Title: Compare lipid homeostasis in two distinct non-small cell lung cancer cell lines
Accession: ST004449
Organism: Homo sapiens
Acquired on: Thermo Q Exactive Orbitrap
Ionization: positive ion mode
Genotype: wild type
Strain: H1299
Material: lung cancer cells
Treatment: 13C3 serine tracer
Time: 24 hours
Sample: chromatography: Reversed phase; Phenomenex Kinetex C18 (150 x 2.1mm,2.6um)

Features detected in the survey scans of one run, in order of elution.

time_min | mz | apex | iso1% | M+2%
17.21 | 948.7426 | 7.8e5 | 57 | 19
17.24 | 1375.9657 | 3.5e5 | 74 | 41
17.24 | 1413.9816 | 2.1e5 | 99 | 40
17.25 | 924.7414 | 4.2e5 | - | -
17.25 | 1397.9481 | 2.2e5 | - | -
17.25 | 986.8763 | 1.7e5 | 79 | -
17.26 | 647.5740 | 6.4e5 | 50 | -
17.26 | 1476.9994 | 1.8e5 | 62 | -
17.30 | 985.8722 | 2.9e5 | - | -
17.31 | 702.6397 | 1.9e5 | 52 | -
17.32 | 1000.8035 | 2.1e5 | 87 | 40
17.32 | 785.7651 | 1.7e5 | 64 | -
17.32 | 1024.7744 | 2.3e5 | 77 | 34
17.33 | 993.8995 | 2.2e5 | - | -
17.33 | 789.7787 | 2.0e5 | 70 | 101
17.34 | 768.7083 | 1.7e6 | - | -
17.34 | 1451.9974 | 5.6e5 | 94 | 43
17.34 | 1473.9791 | 3.7e5 | 88 | 66
17.34 | 770.7154 | 3.0e5 | 52 | 25
17.34 | 599.5036 | 3.0e5 | 43 | -
17.34 | 862.8218 | 2.4e5 | - | -
17.34 | 842.7298 | 1.9e5 | 33 | -
17.34 | 787.7719 | 1.8e5 | - | -
17.37 | 769.7117 | 9.7e5 | - | -
17.37 | 838.7777 | 6.1e5 | - | -
17.37 | 841.7273 | 3.1e5 | - | -
17.37 | 1000.7741 | 2.8e5 | 67 | -
17.37 | 1469.0240 | 2.5e5 | 80 | 42
17.38 | 856.7165 | 2.1e5 | 58 | -
17.42 | 575.5037 | 1.4e6 | 40 | 7
17.42 | 1401.9821 | 1.1e6 | 87 | 40
17.42 | 981.8604 | 7.3e5 | - | -
17.42 | 1423.9637 | 7.2e5 | 90 | 44
17.42 | 886.7269 | 4.2e5 | 61 | -
17.42 | 1419.0083 | 3.8e5 | 96 | 40
17.42 | 984.8686 | 3.5e5 | - | -
17.42 | 740.7133 | 3.2e5 | 50 | -
17.42 | 718.6501 | 3.1e5 | 55 | -
17.42 | 1445.9457 | 1.9e5 | 91 | -
17.47 | 710.7023 | 2.3e5 | - | -
17.49 | 978.8496 | 1.0e6 | 65 | -
17.49 | 982.8612 | 4.3e5 | - | -
17.49 | 908.8136 | 1.8e5 | - | -
17.49 | 909.8166 | 1.8e5 | - | -
17.50 | 983.8651 | 5.9e5 | - | -
17.50 | 933.8497 | 2.2e5 | - | -
17.51 | 832.7165 | 1.0e6 | 58 | 17
17.51 | 721.5778 | 5.9e5 | 37 | -
17.51 | 912.7426 | 4.4e5 | 55 | 18
17.53 | 863.6923 | 1.1e6 | - | -
17.56 | 864.6958 | 6.7e5 | 35 | 10
17.56 | 910.8202 | 1.9e5 | - | -
17.56 | 911.8233 | 1.9e5 | 83 | -
17.57 | 727.5664 | 8.4e5 | 53 | 12
17.57 | 744.5929 | 6.3e5 | 48 | 14
17.57 | 885.6740 | 3.9e5 | 66 | -
17.57 | 749.5481 | 2.0e5 | 47 | -
17.59 | 732.6173 | 6.6e5 | 48 | 11
17.59 | 858.7318 | 6.4e5 | - | -
17.60 | 994.3311 | 2.0e5 | 95 | 79
17.61 | 1239.9880 | 2.0e5 | - | -
17.62 | 678.6761 | 3.7e5 | - | -
17.62 | 679.6794 | 2.7e5 | - | -
17.62 | 662.6721 | 2.6e5 | 44 | -
17.63 | 680.6826 | 3.4e5 | 40 | -
17.63 | 660.6653 | 3.1e5 | - | -
17.63 | 925.7462 | 2.4e5 | - | -
17.63 | 661.6688 | 2.2e5 | - | -
17.66 | 892.8279 | 7.1e5 | - | -
17.66 | 909.8817 | 2.6e5 | - | -
17.66 | 1081.8372 | 1.8e5 | - | -
17.66 | 895.8343 | 8.2e5 | - | -
17.66 | 859.7350 | 3.2e5 | - | -
17.66 | 950.7586 | 3.0e5 | 61 | 22
17.66 | 922.8813 | 2.2e5 | - | -
17.67 | 903.8611 | 6.1e5 | 75 | 99
17.67 | 1478.0127 | 2.0e5 | 90 | 52
17.67 | 1473.9718 | 1.8e5 | - | -
17.68 | 901.8539 | 4.9e5 | - | -
17.69 | 907.8743 | 4.4e5 | 58 | -
17.70 | 1445.0239 | 7.8e5 | 90 | 47
17.70 | 900.8500 | 3.2e5 | - | -
17.70 | 1471.9609 | 2.8e5 | - | -
17.70 | 636.6655 | 2.2e5 | 49 | -
17.71 | 601.5192 | 1.4e6 | 42 | -
17.71 | 575.5036 | 1.4e6 | 38 | 8
17.71 | 1449.9791 | 1.3e6 | 90 | 43
17.71 | 902.8574 | 4.1e5 | - | -
17.71 | 899.8476 | 3.3e5 | - | -
17.72 | 896.8376 | 4.4e5 | 77 | -
17.73 | 893.8283 | 1.3e6 | - | -
17.73 | 858.6960 | 4.4e5 | 65 | 90
17.73 | 1472.9642 | 2.9e5 | - | -
17.76 | 891.8214 | 1.3e6 | - | -
17.76 | 894.8311 | 7.3e5 | - | -
17.76 | 933.8690 | 5.5e5 | - | -
17.76 | 573.4879 | 2.0e5 | - | -
17.77 | 593.5869 | 5.5e5 | 42 | 8
17.77 | 633.5794 | 1.9e5 | 40 | -
17.78 | 611.5974 | 6.1e5 | 43 | 11
17.80 | 684.6138 | 9.1e5 | 46 | 10
17.80 | 976.7738 | 3.5e5 | 67 | 22
17.80 | 950.8179 | 1.1e6 | 62 | 22
17.80 | 696.6654 | 3.2e5 | - | -
17.81 | 584.5614 | 1.5e6 | 37 | 6
17.81 | 589.5181 | 2.1e5 | 41 | -
17.81 | 895.7745 | 1.8e5 | - | -
17.82 | 934.8738 | 2.3e5 | 62 | -
17.83 | 687.6285 | 1.7e5 | 48 | -
17.84 | 932.8660 | 8.8e5 | - | -
17.84 | 698.6722 | 3.1e5 | - | -
17.84 | 697.6689 | 1.8e5 | - | -
17.85 | 824.8241 | 3.1e5 | - | -
17.85 | 826.8309 | 2.7e5 | - | -
17.87 | 874.7271 | 1.7e6 | 50 | 16
17.87 | 817.8009 | 9.9e5 | - | -
17.87 | 809.7741 | 9.1e5 | 68 | -
17.87 | 812.7841 | 6.2e5 | - | -
17.87 | 827.8344 | 3.4e5 | 75 | -
17.89 | 805.7607 | 9.7e5 | 75 | -
17.89 | 818.8042 | 6.5e5 | - | -
17.89 | 804.7574 | 5.9e5 | - | -
17.89 | 801.7471 | 3.7e5 | - | -
17.89 | 896.7086 | 1.8e5 | 64 | -
17.90 | 807.7674 | 1.1e6 | 58 | -
17.90 | 815.7941 | 1.0e6 | 71 | -
17.90 | 797.7339 | 8.9e5 | 51 | 35
17.90 | 811.7807 | 8.2e5 | - | -
17.90 | 819.8074 | 7.4e5 | 70 | 82
17.90 | 803.7540 | 6.5e5 | - | -
17.90 | 823.8209 | 4.5e5 | - | -
17.90 | 1118.9819 | 3.2e5 | - | -
17.90 | 800.7434 | 2.8e5 | - | -
17.90 | 829.8410 | 2.5e5 | 69 | 73
17.90 | 799.6792 | 2.1e5 | 55 | -
17.91 | 637.6132 | 8.9e5 | 43 | 10
17.91 | 813.7875 | 8.6e5 | 81 | -
17.91 | 619.6024 | 4.3e5 | 47 | 14
17.91 | 693.5581 | 2.4e5 | 57 | -
17.91 | 659.5952 | 2.3e5 | - | -
17.92 | 802.7505 | 3.8e5 | - | -
17.92 | 825.8275 | 3.6e5 | - | -
17.92 | 825.7744 | 1.8e5 | - | -
17.93 | 688.6028 | 1.4e6 | 48 | 14
17.93 | 635.5973 | 2.3e5 | 46 | -
17.94 | 675.6780 | 1.6e6 | 45 | 11
17.95 | 1415.9967 | 2.3e5 | 81 | 47
17.96 | 680.6334 | 9.4e5 | 50 | 13
17.99 | 1128.3169 | 5.9e5 | 111 | 108
18.02 | 601.5191 | 1.6e6 | 40 | 6
18.02 | 1471.0390 | 4.8e5 | 87 | 45
18.03 | 696.6503 | 1.6e6 | 45 | 10
18.03 | 1454.0127 | 1.2e6 | 92 | 42
18.03 | 1475.9943 | 7.9e5 | 86 | 52
18.03 | 628.6239 | 1.9e5 | 40 | -
18.04 | 701.6053 | 3.5e5 | - | -
18.04 | 593.5866 | 2.4e5 | 47 | -
18.04 | 611.5972 | 2.4e5 | 37 | -
18.04 | 1008.8961 | 2.2e5 | - | -
18.04 | 1497.9761 | 2.0e5 | 96 | 69
18.04 | 905.7356 | 1.9e5 | 45 | -
18.05 | 661.6159 | 1.2e6 | 36 | 8
18.07 | 922.7239 | 4.9e5 | - | -
18.08 | 903.7263 | 3.9e5 | 85 | -
18.08 | 680.6913 | 2.7e5 | 52 | 21
18.09 | 725.7212 | 2.1e5 | 27 | -
18.12 | 923.7273 | 2.9e5 | - | -
18.12 | 1009.8996 | 1.9e5 | - | -
18.13 | 927.7613 | 1.3e6 | - | -
18.13 | 1094.8906 | 1.2e6 | - | -
18.13 | 774.7127 | 5.7e5 | 62 | 51
18.13 | 867.7426 | 5.5e5 | 61 | -
18.13 | 724.7179 | 4.5e5 | - | -
18.13 | 905.7574 | 3.2e5 | 61 | -
18.13 | 948.7399 | 2.3e5 | - | -
18.13 | 1112.9658 | 2.0e5 | - | -
18.15 | 865.7961 | 2.4e5 | - | -
18.16 | 928.7643 | 3.4e5 | 21 | -
18.16 | 675.5962 | 2.3e5 | - | -
18.17 | 654.6397 | 2.6e5 | 58 | -
18.18 | 522.5245 | 2.1e5 | 37 | -
18.20 | 505.4978 | 3.6e5 | 37 | -
18.21 | 1424.3921 | 2.4e5 | 131 | -
18.24 | 1006.8809 | 2.2e5 | 82 | -
18.24 | 663.6293 | 1.9e5 | - | -
18.25 | 589.5190 | 1.7e5 | 41 | -
18.28 | 783.7269 | 2.9e5 | 30 | -
18.28 | 1002.7894 | 5.7e5 | 68 | -
18.28 | 1403.9973 | 3.7e5 | 84 | 39
18.28 | 727.6212 | 3.0e5 | - | -
18.28 | 1425.9788 | 2.6e5 | 82 | -
18.28 | 1442.0124 | 2.3e5 | 99 | 43
18.29 | 563.5762 | 1.8e5 | 40 | -
18.31 | 722.6659 | 1.5e6 | 47 | 14
18.33 | 687.6286 | 5.2e5 | 51 | 10
18.34 | 1078.8364 | 7.1e5 | - | -
18.34 | 782.7235 | 5.7e5 | - | -
18.34 | 1080.8374 | 3.7e5 | - | -
18.34 | 1224.9357 | 2.2e5 | - | -
18.34 | 924.8031 | 5.3e5 | 75 | -
18.34 | 870.7549 | 1.8e5 | - | -
18.35 | 1261.0765 | 2.0e5 | - | -
18.39 | 1152.8554 | 8.0e5 | - | -
18.39 | 1272.8618 | 1.8e5 | - | -
18.43 | 851.8436 | 5.6e5 | - | -
18.43 | 1502.0101 | 1.9e5 | - | -
18.44 | 847.8300 | 1.0e6 | 61 | -
18.44 | 846.8266 | 9.0e5 | - | -
18.44 | 1481.0315 | 2.3e5 | - | -
18.45 | 855.8568 | 4.0e5 | - | -
18.46 | 852.8468 | 4.4e5 | - | -
18.46 | 857.8638 | 3.0e5 | - | -
18.46 | 1503.0136 | 1.7e5 | - | -
18.47 | 911.8108 | 2.5e5 | - | -
18.47 | 828.7052 | 1.8e5 | - | -
18.48 | 849.8367 | 7.6e5 | 64 | -
18.48 | 907.7982 | 4.5e5 | 81 | 92
18.48 | 1062.8120 | 2.3e5 | - | -
18.48 | 831.7765 | 1.8e6 | - | -
18.48 | 832.7797 | 1.5e6 | - | -
18.48 | 841.8099 | 1.5e6 | 80 | 105
18.48 | 837.7964 | 1.4e6 | 73 | 97
18.48 | 845.8233 | 1.3e6 | - | -
18.48 | 830.7732 | 1.1e6 | - | -
18.48 | 866.8121 | 9.8e5 | - | -
18.48 | 1153.8574 | 8.0e5 | 65 | 34
18.48 | 603.5348 | 7.7e5 | - | -
18.48 | 1057.8692 | 7.4e5 | 86 | -
18.48 | 575.5034 | 7.4e5 | - | -
18.48 | 1116.9788 | 6.1e5 | - | -
18.48 | 1095.8905 | 5.3e5 | - | -
18.48 | 897.7650 | 4.9e5 | - | -
18.48 | 853.8502 | 4.8e5 | 76 | -
18.48 | 894.7553 | 4.3e5 | 66 | -
18.48 | 905.7916 | 3.9e5 | 91 | -
18.48 | 888.7466 | 3.0e5 | 62 | -
18.48 | 1454.0017 | 2.8e5 | - | -
18.48 | 903.7850 | 2.7e5 | 83 | -
18.48 | 825.6951 | 2.6e5 | 60 | 23
18.48 | 1480.0281 | 2.5e5 | - | -
18.48 | 859.8704 | 2.3e5 | - | -
18.48 | 1296.9526 | 2.1e5 | - | -
18.48 | 836.7326 | 2.1e5 | - | -
18.48 | 858.8672 | 1.9e5 | - | -
18.48 | 1135.8288 | 1.9e5 | - | -
18.48 | 848.7720 | 1.8e5 | 78 | -
18.48 | 594.5505 | 1.8e5 | 45 | -
18.48 | 1113.9684 | 1.7e5 | - | -
18.49 | 829.7698 | 1.2e6 | - | -
18.49 | 828.7665 | 6.9e5 | - | -
18.49 | 827.7632 | 6.8e5 | - | -
18.49 | 1079.8381 | 6.1e5 | - | -
18.49 | 1447.0391 | 3.5e5 | 88 | -
18.49 | 1222.9335 | 2.9e5 | 100 | -
18.49 | 856.8601 | 2.8e5 | - | -
18.49 | 1262.0788 | 1.9e5 | - | -
18.50 | 1575.4296 | 2.5e5 | 79 | 57
18.50 | 918.8365 | 1.8e5 | - | -
18.50 | 1473.9762 | 1.8e5 | 89 | 54
18.51 | 1431.0160 | 8.9e5 | 46 | 15
18.51 | 1451.9946 | 6.1e5 | 92 | -
18.51 | 1278.9600 | 3.4e5 | 114 | 73
18.51 | 1298.9548 | 1.8e5 | - | -
18.52 | 1117.9813 | 6.1e5 | - | -
18.53 | 1237.9879 | 5.2e5 | 69 | -
18.53 | 604.5381 | 3.2e5 | - | -
18.53 | 576.5068 | 3.0e5 | - | -
18.53 | 952.7738 | 1.8e5 | - | -
18.54 | 1430.0127 | 9.4e5 | - | -
18.56 | 589.5919 | 2.0e5 | 39 | -
18.56 | 606.6184 | 1.8e5 | - | -
18.64 | 577.5194 | 2.7e5 | - | -
18.66 | 896.7711 | 3.8e5 | - | -
18.66 | 669.5582 | 2.0e5 | - | -
18.67 | 664.6029 | 9.5e5 | 47 | 13
18.67 | 856.8217 | 2.9e5 | - | -
18.67 | 923.8579 | 1.9e5 | 48 | -
18.69 | 924.7844 | 3.7e5 | 81 | -
18.71 | 878.8891 | 1.9e5 | - | -
18.72 | 868.8546 | 2.0e5 | - | -
18.74 | 854.8113 | 1.1e6 | 61 | -
18.74 | 873.8724 | 2.5e5 | 76 | -
18.75 | 863.8392 | 2.4e5 | - | -
18.75 | 866.8485 | 2.3e5 | - | -
18.77 | 858.7608 | 2.1e5 | 47 | -
18.77 | 879.8926 | 2.0e5 | - | -
18.78 | 869.8585 | 2.6e5 | 69 | -
18.80 | 865.8451 | 3.5e5 | - | -
18.80 | 903.7260 | 3.0e5 | 91 | -
18.80 | 867.8510 | 2.9e5 | - | -
18.80 | 857.7585 | 2.9e5 | - | -
18.80 | 875.8789 | 2.5e5 | 77 | 98
18.81 | 871.8656 | 2.2e5 | 82 | -
18.81 | 738.7336 | 2.1e5 | 57 | -
18.82 | 864.8400 | 2.7e5 | - | -
18.84 | 880.8960 | 1.8e5 | - | -
18.89 | 601.5191 | 7.2e5 | 41 | -
18.89 | 916.8332 | 6.9e5 | - | -
18.89 | 1478.0102 | 5.6e5 | 89 | 48
18.89 | 829.7259 | 1.2e6 | 56 | 18
18.89 | 1456.0284 | 8.8e5 | 88 | 45
18.89 | 603.5350 | 7.1e5 | 42 | 11
18.89 | 896.8433 | 6.0e5 | - | -
18.89 | 1473.0550 | 3.9e5 | 83 | 41
18.89 | 551.5035 | 3.7e5 | - | -
18.89 | 1214.8965 | 2.7e5 | - | -
18.90 | 783.7268 | 3.8e5 | - | -
18.90 | 922.8534 | 2.6e5 | - | -
18.90 | 914.7597 | 2.3e5 | - | -
18.90 | 1499.9916 | 1.9e5 | 89 | 40
18.94 | 889.8056 | 1.3e6 | - | -
18.94 | 898.7885 | 1.1e6 | - | -
18.94 | 782.7237 | 6.8e5 | - | -
18.94 | 919.8435 | 5.3e5 | 73 | 82
18.94 | 937.8620 | 5.1e5 | 72 | -
18.94 | 917.8361 | 4.2e5 | - | -
18.94 | 1212.8949 | 3.3e5 | - | -
18.94 | 1297.9546 | 2.4e5 | - | -
18.95 | 892.8281 | 6.0e5 | - | -
18.97 | 899.7921 | 6.2e5 | - | -
18.97 | 874.8492 | 3.9e5 | - | -
18.97 | 879.8660 | 2.4e5 | 77 | -
18.97 | 878.8626 | 2.2e5 | - | -
19.00 | 876.8560 | 2.7e5 | - | -
19.00 | 881.8728 | 2.1e5 | 70 | -
19.00 | 519.5137 | 1.9e5 | 39 | -
19.03 | 877.8593 | 3.2e5 | - | -
19.03 | 934.8180 | 2.1e5 | - | -
19.03 | 871.8391 | 7.3e5 | - | -
19.03 | 875.8526 | 4.4e5 | - | -
19.03 | 777.7138 | 4.3e5 | - | -
19.07 | 1075.8982 | 2.8e5 | - | -
19.08 | 859.7988 | 1.2e6 | 73 | 100
19.08 | 857.7923 | 1.0e6 | 81 | -
19.08 | 923.7810 | 5.4e5 | - | -
19.08 | 848.7618 | 3.6e5 | - | -
19.08 | 933.8145 | 2.9e5 | - | -
19.08 | 920.7711 | 2.9e5 | - | -
19.08 | 935.8213 | 2.5e5 | 76 | 78
19.08 | 939.8694 | 2.3e5 | - | -
19.08 | 931.8083 | 2.3e5 | 85 | -
19.08 | 779.6591 | 1.9e5 | - | -
19.08 | 883.7985 | 1.8e5 | - | -
19.09 | 774.7038 | 1.5e6 | - | -
19.09 | 869.8324 | 7.7e5 | 78 | -
19.09 | 856.7890 | 6.2e5 | - | -
19.09 | 1202.3361 | 6.0e5 | 105 | 100
19.09 | 873.8459 | 5.6e5 | - | -
19.09 | 854.7821 | 4.2e5 | - | -
19.09 | 853.7789 | 4.0e5 | - | -
19.10 | 849.7653 | 1.5e6 | 48 | 36
19.10 | 776.7105 | 9.7e5 | - | -
19.10 | 773.7005 | 9.6e5 | - | -
19.10 | 863.8121 | 8.5e5 | 64 | 79
19.10 | 855.7855 | 6.3e5 | - | -
19.10 | 872.8426 | 5.5e5 | - | -
19.11 | 873.7649 | 2.1e5 | - | -
19.13 | 772.6972 | 1.6e6 | - | -
19.13 | 943.8837 | 1.9e5 | - | -
19.14 | 745.6691 | 1.1e6 | - | -
19.14 | 775.7070 | 8.0e5 | - | -
19.14 | 894.8137 | 4.9e5 | - | -
19.14 | 870.7552 | 3.2e5 | 61 | -
19.14 | 896.8219 | 2.9e5 | - | -
19.15 | 918.8466 | 3.8e5 | - | -
19.17 | 928.8336 | 7.5e5 | 64 | -
19.17 | 895.8172 | 5.0e5 | - | -
19.17 | 746.6724 | 3.5e5 | - | -
19.17 | 749.6209 | 2.5e5 | - | -
19.17 | 778.7169 | 2.3e5 | - | -
19.17 | 1074.8959 | 3.2e5 | - | -
19.17 | 777.6525 | 2.0e5 | - | -
19.28 | 952.8252 | 1.8e5 | 21 | -
19.29 | 950.8184 | 8.4e5 | - | -
19.32 | 1059.8722 | 3.6e5 | - | -
19.32 | 639.6284 | 3.5e5 | - | -
19.32 | 976.8334 | 2.6e5 | - | -
19.33 | 951.8218 | 5.4e5 | - | -
19.33 | 621.6177 | 3.0e5 | 38 | -
19.33 | 1407.0147 | 2.0e5 | - | -
19.34 | 712.6449 | 7.8e5 | 46 | -
19.37 | 887.6887 | 4.3e5 | - | -
19.38 | 507.5132 | 2.5e5 | - | -
19.38 | 1406.0116 | 2.1e5 | - | -
19.40 | 888.6923 | 2.9e5 | - | -
19.42 | 902.7569 | 3.0e5 | 59 | -
19.42 | 796.7393 | 1.9e5 | - | -
19.43 | 612.5921 | 5.8e5 | 44 | 10
19.44 | 816.7794 | 1.3e6 | 14 | -
19.44 | 924.7852 | 7.3e5 | 77 | 36
19.44 | 1236.9857 | 5.2e5 | - | -
19.44 | 834.6992 | 3.8e5 | 60 | 15
19.44 | 1213.8968 | 3.6e5 | - | -
19.44 | 958.8809 | 3.3e5 | - | -
19.44 | 687.6257 | 2.8e5 | 59 | -
19.44 | 735.5473 | 2.6e5 | 52 | -
19.44 | 619.5420 | 2.5e5 | 50 | -
19.44 | 1273.8636 | 1.9e5 | 85 | -
19.44 | 665.6439 | 1.4e6 | - | -
19.44 | 667.6504 | 2.0e5 | - | -
